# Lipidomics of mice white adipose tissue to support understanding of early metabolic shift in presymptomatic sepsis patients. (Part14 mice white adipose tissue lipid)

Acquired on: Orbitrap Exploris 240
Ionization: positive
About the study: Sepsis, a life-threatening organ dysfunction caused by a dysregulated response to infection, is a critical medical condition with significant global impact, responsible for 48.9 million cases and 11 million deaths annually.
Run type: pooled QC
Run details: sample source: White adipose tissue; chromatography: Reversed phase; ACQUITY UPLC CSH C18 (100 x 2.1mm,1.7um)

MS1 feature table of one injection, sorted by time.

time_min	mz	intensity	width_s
2.41	337.167	6.5e5	5
2.42	394.217	1.6e6	4
2.42	371.241	1.1e6	5
2.42	750.107	1.1e6	4
2.42	969.731	8.6e5	4
2.43	655.104	1.7e6	3
2.43	695.096	9.1e5	4
2.45	299.062	3.8e6	5
2.45	357.049	3.3e6	5
2.45	408.308	1.4e6	3
2.45	424.283	1.4e6	3
2.45	433.084	1.3e6	4
2.45	711.070	1.2e6	5
2.45	489.146	1.2e6	5
2.45	359.028	1.2e6	5
2.45	241.074	1.1e6	4
2.45	732.188	8.5e5	5
2.45	300.061	8.2e5	5
2.46	718.172	3.9e6	3
2.46	746.203	1.3e6	5
2.46	281.051	1.1e6	5
2.46	250.178	8.0e5	3
2.47	596.223	3.3e6	5
2.47	559.131	1.7e6	5
2.47	484.436	1.4e6	5
2.47	228.196	1.3e6	4
2.47	431.384	8.2e5	3
2.47	708.152	6.9e5	4
2.47	610.239	6.5e5	5
2.48	575.105	1.4e6	5
2.48	459.416	7.7e5	5
2.51	732.224	7.9e5	9
2.52	704.193	4.9e6	6
2.52	706.192	2.3e6	5
2.57	614.143	7.1e6	5
2.57	597.116	5.4e6	5
2.57	642.174	1.0e6	5
2.60	534.355	6.6e5	5
2.61	429.089	7.2e6	6
2.61	469.081	5.4e6	5
2.61	485.055	1.7e6	5
2.62	464.126	5.0e6	5
2.62	547.402	1.8e6	4
2.62	431.068	1.1e6	7
2.62	474.313	9.0e5	5
2.67	519.139	5.3e6	5
2.67	461.115	8.8e5	5
2.69	704.193	2.8e6	6
2.69	410.399	2.1e6	4
2.70	690.140	3.3e6	5
2.70	718.172	6.5e5	3
2.72	328.321	9.3e5	4
2.75	456.405	1.2e6	6
2.76	614.179	1.0e6	5
2.76	530.376	8.0e5	4
2.80	499.376	7.4e5	5
2.82	519.139	4.8e6	6
2.82	575.105	1.0e6	5
2.82	357.049	7.3e5	5
2.83	582.207	2.9e6	6
2.83	559.132	1.2e6	5
2.87	614.143	2.6e6	3
2.87	704.193	1.8e6	5
2.87	597.117	6.9e5	4
2.88	765.161	9.0e5	3
2.89	689.163	1.1e6	3
2.90	684.258	5.7e6	10
2.92	673.242	3.7e6	9
2.93	651.123	8.2e6	8
2.93	635.149	8.0e6	7
2.93	375.096	5.2e6	6
2.93	672.204	3.2e6	6
2.93	227.448	2.9e6	7
2.94	268.978	7.9e6	6
2.94	597.154	7.5e6	6
2.94	630.138	7.4e6	4
2.94	391.109	6.9e6	6
2.94	248.059	5.7e6	5
2.94	642.210	5.4e6	8
2.94	616.165	5.4e6	6
2.94	655.206	4.5e6	7
2.94	229.002	2.7e6	6
2.95	227.022	7.4e6	6
2.95	577.125	5.6e6	6
2.95	281.052	5.3e6	6
2.95	315.093	5.0e6	5
2.95	250.038	2.8e6	5
2.96	578.125	3.5e6	6
2.96	308.025	2.6e6	8
2.97	685.258	4.1e6	8
2.97	227.453	3.6e6	7
2.97	299.079	3.2e6	5
2.97	227.040	3.0e6	5
2.98	672.241	8.5e6	9
2.98	207.033	6.3e6	6
2.98	449.115	3.6e6	6
2.99	674.237	2.6e6	4
3.05	747.592	7.9e6	3
3.05	764.159	4.1e6	5
3.05	763.566	2.3e6	3
3.05	746.595	1.8e6	3
3.05	312.362	1.6e6	3
3.06	579.105	3.5e6	4
3.06	704.191	2.4e6	4
3.06	515.329	2.1e6	3
3.06	443.268	2.1e6	3
3.06	618.140	1.9e6	5
3.06	705.193	1.9e6	4
3.06	588.418	1.5e6	4
3.06	599.114	1.0e6	4
3.07	214.918	2.0e6	3
3.07	411.243	1.1e6	3
3.07	232.928	1.1e6	3
3.07	642.174	9.8e5	8
3.07	385.117	9.3e5	4
3.07	425.153	7.8e5	2
3.07	469.232	6.4e5	3
3.08	255.944	1.1e6	3
3.08	506.191	1.0e6	3
3.08	692.139	7.1e5	3
3.09	854.211	1.0e6	4
3.09	855.210	9.8e5	4
3.09	856.208	8.9e5	3
3.09	760.256	7.8e5	5
3.10	778.212	2.8e6	4
3.10	464.131	6.4e5	11
3.11	671.135	6.1e6	4
3.11	653.125	2.3e6	5
3.11	744.224	1.1e6	4
3.11	716.192	8.8e5	3
3.11	834.275	8.6e5	4
3.12	582.207	1.8e6	4
3.12	650.125	1.6e6	3
3.12	792.192	1.4e6	3
3.12	559.130	8.4e5	4
3.13	821.222	1.3e6	3
3.13	820.222	1.2e6	3
3.13	487.376	1.0e6	5
3.13	769.117	6.6e5	5
3.14	729.122	1.3e6	4
3.14	730.123	1.2e6	4
3.14	994.489	7.7e5	2
3.15	511.256	8.5e5	6
3.16	741.641	2.8e6	5
3.16	560.371	7.4e5	3
3.16	427.290	6.9e5	5
3.16	464.162	6.9e5	5
3.16	853.538	6.5e5	4
3.18	557.443	7.7e6	3
3.18	739.606	4.8e6	3
3.18	736.597	3.6e6	3
3.18	359.316	2.6e6	4
3.18	840.157	2.6e6	4
3.18	791.548	2.4e6	3
3.18	770.535	2.0e6	4
3.18	341.305	2.0e6	4
3.18	818.566	1.8e6	3
3.18	1121.865	1.6e6	3
3.18	397.272	1.2e6	3
3.18	741.093	1.2e6	3
3.18	694.483	1.1e6	5
3.18	785.599	1.0e6	3
3.18	741.580	1.0e6	4
3.18	1037.826	8.8e5	3
3.19	443.268	4.9e6	5
3.19	763.566	4.8e6	5
3.19	746.596	4.4e6	5
3.19	769.575	2.2e6	5
3.19	762.569	1.1e6	5
3.19	655.102	7.2e5	5
3.20	357.049	1.6e6	6
3.20	695.096	1.1e6	4
3.20	371.240	1.0e6	5
3.20	477.355	9.5e5	3
3.21	706.170	1.8e6	4
3.21	373.081	1.5e6	9
3.21	229.180	1.0e6	3
3.22	597.116	5.5e6	4
3.22	431.068	2.9e6	4
3.22	580.106	2.2e6	5
3.22	900.124	6.8e5	3
3.22	396.232	6.5e5	4
3.23	579.106	3.4e6	9
3.23	642.174	3.0e6	3
3.23	656.190	1.6e6	6
3.24	656.226	8.3e6	3
3.24	564.251	3.9e6	3
3.24	543.133	2.2e6	2
3.24	536.220	1.5e6	3
3.24	281.053	1.2e6	7
3.24	527.160	7.4e5	3
3.24	433.084	6.7e5	3
3.25	635.129	5.2e6	4
3.25	359.028	4.7e6	4
3.25	672.219	3.6e6	3
3.25	203.086	2.9e6	5
3.25	462.147	1.3e6	4
3.25	341.018	1.2e6	4
3.25	854.210	9.6e5	7
3.25	207.034	7.0e5	5
3.25	227.451	6.6e5	5
3.26	595.133	6.0e6	3
3.26	523.096	5.2e6	4
3.26	686.235	5.1e6	3
3.26	651.101	2.7e6	3
3.27	537.149	7.0e6	5
3.27	582.208	3.4e6	5
3.27	464.373	2.4e6	3
3.27	475.003	1.2e6	4
3.27	580.193	8.8e5	4
3.29	415.037	7.4e6	4
3.29	391.284	4.5e6	3
3.29	575.105	2.2e6	5
3.29	536.165	2.0e6	3
3.29	560.132	1.6e6	6
3.29	579.196	1.1e6	3
3.29	563.074	1.0e6	6
3.29	621.101	1.0e6	6
3.29	451.094	6.7e5	3
3.30	596.223	2.5e6	9
3.30	559.131	2.4e6	5
3.30	505.086	2.0e6	5
3.30	489.055	7.8e5	3
3.30	360.362	6.5e5	28
3.30	552.162	6.3e5	3
3.31	431.068	4.9e6	5
3.31	299.062	3.8e6	5
3.31	241.074	1.8e6	3
3.31	642.210	1.5e6	4
3.31	834.275	1.3e6	4
3.31	806.244	7.6e5	6
3.32	632.194	5.0e6	5
3.32	684.257	4.3e6	4
3.32	764.159	4.1e6	4
3.32	672.244	1.4e6	7
3.32	388.394	1.3e6	42
3.32	653.126	1.2e6	9
3.32	379.321	1.0e6	3
3.32	729.122	1.0e6	3
3.32	687.259	7.7e5	4
3.32	820.221	6.7e5	3
3.33	688.162	6.1e6	7
3.33	649.124	2.4e6	6
3.33	671.135	1.3e6	3
3.34	633.149	2.7e6	5
3.35	840.157	5.4e6	5
3.35	393.298	4.1e6	3
3.35	259.190	3.0e6	3
3.35	444.405	2.9e6	3
3.35	896.220	2.8e6	5
3.35	416.374	1.8e6	5
3.35	430.389	1.0e6	4
3.35	409.272	8.7e5	3
3.35	241.180	7.0e5	3
3.36	594.158	7.7e6	5
3.36	595.157	5.3e6	5
3.36	868.188	1.1e6	5
3.37	690.138	4.3e6	3
3.37	381.336	9.6e5	3
3.37	398.363	8.5e5	4
3.38	654.126	7.2e5	9
3.38	211.206	6.6e5	10
3.39	588.447	7.4e5	3
3.39	838.178	7.3e5	10
3.40	452.446	1.2e6	4
3.42	778.212	7.5e6	5
3.42	524.130	2.4e6	3
3.42	613.145	2.1e6	3
3.43	806.243	9.1e5	5
3.43	834.274	7.9e5	5
3.43	582.171	7.8e5	5
3.44	506.209	1.8e6	4
3.45	461.151	4.2e6	4
3.45	298.082	3.4e6	4
3.45	633.148	3.1e6	2
3.45	281.051	2.6e6	5
3.45	482.173	2.1e6	4
3.45	299.078	2.1e6	4
3.45	221.084	1.9e6	4
3.45	239.095	1.7e6	4
3.45	499.107	1.4e6	3
3.45	375.095	1.2e6	5
3.45	642.209	7.1e5	4
3.46	299.062	8.0e6	5
3.46	723.588	7.6e6	4
3.46	670.242	6.1e6	5
3.46	684.257	5.3e6	4
3.46	649.124	3.0e6	4
3.46	415.037	2.2e6	5
3.46	225.043	1.0e6	5
3.46	240.096	6.6e5	18
3.47	429.089	7.8e6	4
3.47	612.168	6.8e6	4
3.47	362.298	5.8e6	4
3.47	202.078	5.4e6	5
3.47	503.107	4.5e6	4
3.47	447.099	2.9e6	5
3.47	203.086	1.1e6	5
3.47	628.222	7.9e5	3
3.47	566.176	6.9e5	4
3.48	523.096	5.8e6	3
3.48	563.074	3.6e6	4
3.48	686.233	3.4e6	5
3.48	579.105	3.1e6	3
3.48	640.231	2.3e6	3
3.48	475.003	2.0e6	4
3.48	655.193	1.2e6	2
3.48	697.098	8.3e5	7
3.48	698.100	6.5e5	4
3.49	672.218	8.0e6	4
3.49	690.161	1.2e6	3
3.49	644.189	8.5e5	3
3.49	562.387	7.3e5	4
3.51	688.162	2.8e6	5
3.51	671.135	2.0e6	4
3.51	207.174	1.0e6	3
3.51	674.285	6.5e5	6
3.53	716.193	1.1e6	3
3.53	654.127	9.3e5	4
3.53	655.125	8.5e5	4
3.53	512.467	8.3e5	4
3.53	582.170	6.6e5	3
3.54	653.127	1.4e6	5
3.54	806.243	7.7e5	5
3.55	746.203	2.7e6	4
3.55	718.171	2.4e6	3
3.55	732.187	1.4e6	3
3.55	695.096	1.4e6	3
3.55	711.068	6.5e5	3
3.56	896.221	1.4e6	4
3.56	379.321	1.1e6	3
3.57	840.159	1.3e6	5
3.57	211.206	1.2e6	3
3.57	584.451	7.8e5	5
3.58	546.407	2.3e6	4
3.58	473.318	1.5e6	3
3.59	503.108	8.4e6	3
3.59	559.074	6.3e6	4
3.59	300.061	4.5e6	4
3.59	631.195	2.6e6	12
3.59	368.425	2.1e6	5
3.59	505.086	2.0e6	6
3.59	543.100	1.9e6	4
3.59	224.063	1.7e6	4
3.59	539.102	1.7e6	4
3.59	522.077	1.3e6	3
3.59	283.030	1.1e6	4
3.59	842.156	9.5e5	4
3.59	633.150	8.0e5	5
3.59	341.108	7.6e5	5
3.60	202.078	8.5e6	4
3.60	281.052	5.1e6	5
3.60	225.043	3.6e6	4
3.60	301.058	2.8e6	4
3.60	203.086	2.0e6	4
3.60	564.160	1.8e6	5
3.60	227.022	1.6e6	4
3.60	298.082	1.5e6	5
3.60	803.142	1.3e6	5
3.60	225.061	1.3e6	5
3.60	595.157	1.1e6	3
3.60	539.188	1.1e6	4
3.60	841.160	1.0e6	5
3.60	248.059	9.3e5	4
3.60	489.056	7.5e5	5
3.61	688.198	2.3e6	4
3.61	552.160	2.0e6	5
3.61	838.179	1.8e6	5
3.61	489.392	1.1e6	5
3.61	805.141	7.4e5	2
3.61	786.507	7.2e5	7
3.62	852.231	1.8e6	3
3.62	535.134	7.8e5	3
3.62	449.399	7.1e5	4
3.63	723.588	6.5e6	5
3.64	362.298	3.1e6	4
3.64	499.107	1.2e6	4
3.64	224.128	7.4e5	26
3.66	688.162	5.3e6	6
3.67	716.193	6.8e5	5
3.67	598.111	6.3e5	5
3.68	312.326	1.0e6	3
3.68	614.179	6.5e5	5
3.69	562.402	9.8e5	3
3.69	484.436	9.5e5	5
3.70	582.208	7.0e5	3
3.71	459.302	7.7e6	3
3.71	476.329	7.4e6	3
3.71	504.360	4.3e6	3
3.71	762.180	4.2e6	7
3.71	518.376	2.4e6	3
3.71	481.284	1.3e6	3
3.71	746.154	1.0e6	4
3.73	763.181	3.3e6	12
3.75	227.022	5.7e6	5
3.76	743.240	6.8e6	5
3.76	703.088	5.6e6	5
3.76	227.452	5.0e6	3
3.76	341.018	4.8e6	5
3.76	248.059	4.1e6	6
